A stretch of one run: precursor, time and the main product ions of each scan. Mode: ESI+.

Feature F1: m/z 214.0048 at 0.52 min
(162.9939, 10)
(172.9782, 28)
(190.9888, 100)
(214.0047, 6)

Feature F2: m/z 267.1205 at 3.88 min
(174.9006, 2)
(192.9117, 3)
(193.0829, 3)
(202.8956, 3)
(205.1971, 2)
(209.0783, 18)
(220.9063, 12)
(249.1103, 4)
(267.1204, 100)

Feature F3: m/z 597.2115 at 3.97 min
(113.0714, 7)
(163.0991, 4)
(181.1336, 31)
(209.1289, 4)
(244.0155, 100)
(480.1315, 10)

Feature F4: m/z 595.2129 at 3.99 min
(113.0713, 7)
(163.0991, 5)
(181.1336, 35)
(242.0175, 100)
(478.1336, 13)

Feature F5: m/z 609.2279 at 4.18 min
(113.0714, 5)
(181.1336, 32)
(209.1284, 5)
(242.0175, 100)
(478.1331, 12)

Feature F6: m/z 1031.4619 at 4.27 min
(86.0972, 4)
(131.0225, 4)
(222.1058, 4)
(234.1211, 6)
(244.0182, 7)
(249.1203, 7)
(306.1793, 64)
(307.1628, 8)
(417.1954, 6)
(417.2481, 74)
(418.2498, 6)
(435.2581, 4)
(460.2953, 5)
(484.2910, 4)
(502.3015, 30)
(510.7241, 4)
(529.3113, 15)
(530.2916, 5)
(547.3198, 11)
(548.3068, 4)
(615.3821, 22)
(627.6880, 4)
(643.3781, 10)
(661.3901, 18)
(914.3778, 8)
(1013.4367, 10)
(1031.4634, 100)

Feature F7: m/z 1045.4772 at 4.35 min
(84.0815, 3)
(86.0972, 3)
(136.0374, 4)
(151.0850, 4)
(234.1219, 4)
(244.0176, 7)
(249.1205, 9)
(263.1738, 4)
(289.1537, 4)
(306.1786, 53)
(307.1645, 6)
(395.2275, 4)
(399.2411, 3)
(417.2475, 75)
(418.2543, 6)
(435.2584, 4)
(484.2904, 4)
(502.3009, 22)
(529.3148, 6)
(530.3000, 6)
(547.3223, 10)
(548.3094, 8)
(615.3841, 12)
(643.3790, 11)
(661.3917, 20)
(914.3816, 9)
(1027.4733, 8)
(1045.4784, 100)

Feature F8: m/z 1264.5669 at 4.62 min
(113.0715, 23)
(140.1070, 95)
(168.1021, 100)
(169.1064, 6)
(196.1086, 5)
(223.1442, 24)
(224.1031, 17)
(229.9993, 15)
(251.1388, 22)
(334.1761, 44)
(335.1791, 5)
(408.2509, 5)
(436.2446, 12)
(481.0929, 5)
(519.2833, 5)

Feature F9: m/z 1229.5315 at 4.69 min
(113.0713, 22)
(140.1070, 98)
(141.1103, 4)
(168.1021, 100)
(196.1071, 5)
(223.1444, 21)
(224.1032, 17)
(230.0001, 11)
(251.1389, 17)
(334.1758, 46)
(381.6892, 4)
(436.2449, 10)
(481.0927, 6)
(714.5338, 5)
(884.7842, 5)

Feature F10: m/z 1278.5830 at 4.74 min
(113.0712, 21)
(140.1070, 100)
(141.1108, 5)
(168.1020, 90)
(196.1078, 5)
(223.1441, 23)
(224.1030, 16)
(229.9996, 14)
(251.1386, 18)
(334.1761, 49)
(408.2486, 5)
(436.2445, 16)
(481.0923, 6)

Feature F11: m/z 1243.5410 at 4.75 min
(86.0970, 4)
(113.0713, 23)
(140.1070, 100)
(141.1107, 4)
(168.1020, 87)
(169.1053, 6)
(223.1442, 21)
(224.1030, 14)
(230.0001, 13)
(251.1387, 17)
(334.1763, 44)
(335.1790, 5)
(408.2535, 4)
(436.2451, 13)
(481.0880, 5)

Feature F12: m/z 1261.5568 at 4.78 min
(113.0714, 23)
(140.1070, 98)
(141.1107, 5)
(168.1020, 100)
(169.1058, 5)
(181.0973, 5)
(196.1083, 5)
(223.1442, 24)
(224.1028, 21)
(229.9997, 14)
(241.1552, 7)
(251.1389, 20)
(334.1761, 52)
(335.1785, 5)
(408.2480, 5)
(436.2451, 16)
(481.0921, 9)
(519.2816, 4)

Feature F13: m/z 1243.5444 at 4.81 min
(86.0973, 4)
(113.0719, 20)
(140.1071, 100)
(168.1021, 79)
(203.2137, 5)
(223.1449, 17)
(224.1043, 17)
(230.0001, 11)
(251.1401, 16)
(306.2994, 5)
(334.1771, 45)
(355.1657, 5)
(378.2826, 6)
(408.2498, 7)
(436.2433, 11)
(620.2158, 6)
(965.9587, 5)
(1101.4178, 6)

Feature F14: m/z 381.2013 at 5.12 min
(116.9931, 4)
(172.0474, 9)
(173.0556, 12)
(179.8784, 4)
(195.1901, 4)
(201.0498, 8)
(312.3635, 4)
(363.1910, 46)
(381.2012, 100)

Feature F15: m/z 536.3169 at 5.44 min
(365.2661, 14)
(381.2614, 100)
(468.3300, 85)

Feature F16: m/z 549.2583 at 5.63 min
(98.9758, 41)
(112.9914, 29)
(116.9862, 12)
(131.0017, 25)
(149.0127, 10)
(158.9966, 87)
(170.9966, 12)
(173.0124, 17)
(177.0071, 31)
(185.0126, 17)
(199.0278, 27)
(203.0228, 8)
(209.0122, 9)
(215.0226, 11)
(217.0391, 8)
(219.0174, 13)
(237.0287, 7)
(267.1642, 9)
(275.0436, 51)
(285.1736, 68)
(293.0542, 62)
(303.1841, 33)
(311.0636, 9)
(327.1844, 42)
(341.1993, 7)
(345.1942, 9)
(447.2274, 12)
(503.2531, 100)

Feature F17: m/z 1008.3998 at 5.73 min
(283.1064, 6)
(362.1675, 12)
(390.1640, 16)
(426.1789, 5)
(622.2864, 5)
(650.2780, 4)
(668.2891, 10)
(811.3593, 6)
(910.4311, 22)
(928.4416, 100)

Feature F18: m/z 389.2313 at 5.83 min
(183.0630, 50)
(184.8893, 11)
(237.1405, 3)
(252.8759, 5)
(389.2299, 100)

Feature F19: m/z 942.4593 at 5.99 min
(89.9039, 3)
(134.0971, 6)
(136.0377, 4)
(195.7952, 3)
(196.0950, 5)
(232.2514, 3)
(263.0644, 4)
(279.1321, 6)
(283.1062, 7)
(362.1684, 23)
(366.1449, 3)
(384.1549, 6)
(390.1636, 22)
(410.1308, 4)
(444.1887, 3)
(475.2179, 4)
(479.3888, 3)
(503.2107, 5)
(557.2697, 7)
(622.2848, 6)
(650.2812, 8)
(668.2892, 13)
(811.3627, 4)
(829.3845, 4)
(942.4594, 100)

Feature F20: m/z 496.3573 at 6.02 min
(225.2213, 4)
(299.2580, 18)
(393.2974, 20)
(409.2925, 100)
(496.3611, 44)

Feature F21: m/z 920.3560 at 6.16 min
(333.2530, 1)
(381.0984, 2)
(520.2010, 1)
(563.2415, 17)
(683.4399, 1)
(892.3608, 32)
(920.3562, 100)

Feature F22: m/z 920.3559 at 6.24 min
(471.9370, 5)
(563.2434, 13)
(639.5915, 6)
(748.4047, 6)
(892.3575, 28)
(920.3551, 100)

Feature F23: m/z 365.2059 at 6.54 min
(81.0033, 4)
(86.0600, 4)
(90.9774, 6)
(145.0506, 5)
(183.1798, 5)
(347.1958, 14)
(365.2065, 100)

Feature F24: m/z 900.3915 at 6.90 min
(86.0971, 19)
(172.1119, 87)
(183.1491, 6)
(184.0433, 7)
(185.0379, 6)
(186.0225, 20)
(188.1436, 14)
(197.0381, 13)
(209.0748, 5)
(231.0592, 13)
(235.0904, 17)
(253.1001, 25)
(285.1059, 14)
(302.1326, 15)
(361.1338, 54)
(429.1956, 100)
(446.2220, 12)
(543.2768, 49)
(571.2672, 38)
(645.3204, 7)
(872.3968, 24)
(900.3823, 14)

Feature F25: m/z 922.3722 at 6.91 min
(112.0234, 5)
(112.1193, 5)
(248.0506, 5)
(324.1165, 5)
(565.2546, 11)
(572.2294, 6)
(576.2870, 5)
(722.5010, 5)
(894.3725, 19)
(922.3726, 100)

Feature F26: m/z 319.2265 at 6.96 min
(79.0548, 32)
(81.0706, 38)
(87.0447, 100)
(91.0548, 67)
(93.0706, 32)
(95.0862, 30)
(97.0654, 50)
(105.0704, 39)
(107.0497, 19)
(107.0861, 20)
(111.0810, 21)
(113.0602, 19)
(115.0392, 40)
(117.0703, 20)
(119.0859, 74)
(123.0808, 25)
(125.0600, 18)
(131.0860, 21)
(133.1017, 31)
(143.0860, 14)
(149.0960, 40)
(151.0759, 16)
(161.0968, 16)
(171.1173, 15)
(177.0909, 31)
(189.1640, 97)
(301.2164, 35)
(319.2255, 53)

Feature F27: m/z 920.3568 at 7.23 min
(84.0858, 5)
(127.9759, 5)
(140.0652, 6)
(160.8437, 6)
(213.2040, 5)
(235.9149, 6)
(420.6980, 5)
(500.7018, 6)
(548.7605, 6)
(563.2395, 13)
(791.1393, 6)
(892.3495, 18)
(920.3554, 100)

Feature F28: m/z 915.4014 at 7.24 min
(170.0963, 5)
(172.1118, 33)
(184.0424, 6)
(231.0585, 4)
(285.1070, 12)
(302.1332, 8)
(359.1163, 8)
(360.1013, 56)
(427.1801, 100)
(444.2065, 7)
(541.2594, 42)
(569.2549, 32)
(870.3742, 13)
(898.3707, 11)

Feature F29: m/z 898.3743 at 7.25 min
(170.0960, 5)
(172.1121, 42)
(184.0431, 11)
(285.1059, 10)
(292.0399, 5)
(359.1185, 6)
(360.1010, 79)
(427.1803, 100)
(444.2068, 10)
(541.2578, 43)
(569.2534, 27)
(870.3870, 14)
(898.3753, 5)

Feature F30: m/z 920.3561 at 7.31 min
(324.1165, 1)
(381.1020, 1)
(519.1802, 1)
(561.2271, 2)
(563.2418, 13)
(605.2056, 1)
(710.2189, 1)
(772.2806, 1)
(806.2480, 1)
(892.3616, 24)
(920.3563, 100)

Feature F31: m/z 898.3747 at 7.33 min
(170.0962, 5)
(172.1122, 40)
(184.0429, 6)
(231.0593, 5)
(285.1047, 8)
(292.0396, 4)
(302.1322, 4)
(359.1173, 8)
(360.1013, 67)
(427.1801, 100)
(444.2074, 7)
(541.2594, 44)
(569.2549, 28)
(643.3073, 5)
(870.3782, 15)

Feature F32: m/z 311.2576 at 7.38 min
(79.0547, 2)
(81.0705, 16)
(83.0862, 15)
(85.0655, 2)
(90.9773, 3)
(93.0702, 6)
(95.0860, 16)
(97.0654, 2)
(97.1017, 13)
(107.0857, 4)
(109.1013, 6)
(111.1173, 3)
(121.1017, 10)
(123.1171, 7)
(135.1170, 11)
(137.1319, 3)
(149.1328, 5)
(163.1487, 3)
(192.0089, 3)
(219.2109, 3)
(237.1113, 4)
(237.2215, 7)
(311.2570, 100)

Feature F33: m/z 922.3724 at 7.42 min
(153.9288, 5)
(310.9316, 6)
(563.2434, 10)
(760.5822, 6)
(894.3740, 14)
(918.9846, 7)
(922.3687, 100)

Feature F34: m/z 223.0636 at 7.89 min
(96.9723, 44)
(112.9674, 52)
(140.9619, 100)
(151.9509, 22)
(182.0531, 31)
(223.0641, 96)

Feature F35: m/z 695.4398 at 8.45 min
(487.9799, 6)
(523.3970, 50)
(559.3740, 6)
(605.4764, 8)
(623.4860, 100)
(659.4613, 50)
(695.4406, 67)

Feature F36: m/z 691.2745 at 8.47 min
(151.8290, 6)
(513.1901, 23)
(569.0484, 6)
(573.2112, 16)
(600.2307, 24)
(601.2384, 8)
(629.2289, 9)
(659.2477, 57)
(660.2561, 69)
(661.2649, 13)
(691.2739, 100)

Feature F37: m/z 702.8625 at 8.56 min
(90.9772, 33)
(158.9642, 51)
(226.9516, 100)
(362.9265, 20)

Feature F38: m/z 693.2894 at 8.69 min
(80.9485, 5)
(90.9774, 6)
(158.9647, 8)
(216.9230, 6)
(226.9515, 10)
(445.2028, 7)
(543.2755, 5)
(546.2598, 10)
(561.2839, 47)
(573.2515, 22)
(601.2425, 100)
(617.2753, 12)
(660.2571, 8)
(675.2791, 65)
(693.2917, 16)

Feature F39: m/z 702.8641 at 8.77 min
(90.9772, 34)
(158.9642, 50)
(226.9515, 100)
(362.9255, 16)

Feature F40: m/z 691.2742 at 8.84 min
(513.1903, 28)
(555.2021, 7)
(573.2093, 17)
(599.2260, 4)
(600.2341, 27)
(601.2441, 14)
(611.2267, 4)
(627.2237, 7)
(659.2480, 45)
(660.2555, 100)
(661.2625, 18)
(691.2739, 100)

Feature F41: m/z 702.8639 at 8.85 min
(90.9772, 34)
(158.9642, 46)
(226.9515, 100)
(362.9269, 18)
(430.9161, 4)

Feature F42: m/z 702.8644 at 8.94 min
(90.9772, 41)
(158.9641, 50)
(226.9514, 100)
(294.9403, 4)
(362.9262, 19)
(430.9149, 5)

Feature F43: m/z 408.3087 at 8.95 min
(81.0192, 100)
(94.0268, 39)
(95.0345, 5)
(96.0055, 4)
(108.0421, 8)
(122.0580, 9)
(136.0736, 15)
(150.0892, 13)
(151.0974, 4)
(164.1046, 20)
(178.1203, 17)
(192.1361, 11)
(206.1518, 14)
(221.1754, 22)
(236.1639, 7)
(248.1626, 8)
(250.1775, 97)
(266.1721, 23)
(362.3026, 4)
(406.2905, 6)

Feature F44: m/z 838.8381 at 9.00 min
(90.9772, 34)
(158.9641, 48)
(226.9514, 100)
(362.9256, 23)
(430.9154, 17)

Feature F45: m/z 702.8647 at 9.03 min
(90.9772, 39)
(158.9641, 51)
(226.9515, 100)
(294.9392, 4)
(362.9265, 17)
(430.9131, 4)

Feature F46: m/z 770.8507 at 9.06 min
(90.9772, 32)
(158.9640, 52)
(226.9514, 100)
(362.9257, 17)
(430.9149, 10)

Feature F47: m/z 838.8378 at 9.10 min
(90.9772, 30)
(158.9641, 39)
(226.9516, 100)
(362.9262, 20)
(430.9127, 18)

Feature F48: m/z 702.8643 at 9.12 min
(90.9772, 42)
(158.9642, 52)
(226.9515, 100)
(294.9402, 4)
(362.9268, 20)

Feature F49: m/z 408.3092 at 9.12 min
(81.0191, 82)
(94.0268, 35)
(96.1289, 4)
(108.0426, 7)
(122.0581, 5)
(136.0734, 14)
(150.0892, 19)
(164.1051, 21)
(178.1208, 17)
(192.1357, 13)
(206.1521, 17)
(220.1671, 5)
(221.1749, 24)
(236.1633, 7)
(248.1624, 8)
(250.1779, 100)
(266.1733, 19)

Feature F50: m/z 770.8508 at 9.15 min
(90.9772, 36)
(158.9640, 50)
(226.9515, 100)
(362.9264, 17)
(430.9102, 11)

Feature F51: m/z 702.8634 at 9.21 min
(90.9771, 39)
(158.9641, 46)
(226.9515, 100)
(294.9400, 5)
(362.9262, 17)

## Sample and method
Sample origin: Stachytarpheta cayennensis
Instrument: Q Exactive
Run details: latitude and longitude as deposited: 21.65 N, 158.07 W; material: plant; method: C18 reverse phase, positive mode, Q Exactive; extract: methanol-water (4:1)
Project: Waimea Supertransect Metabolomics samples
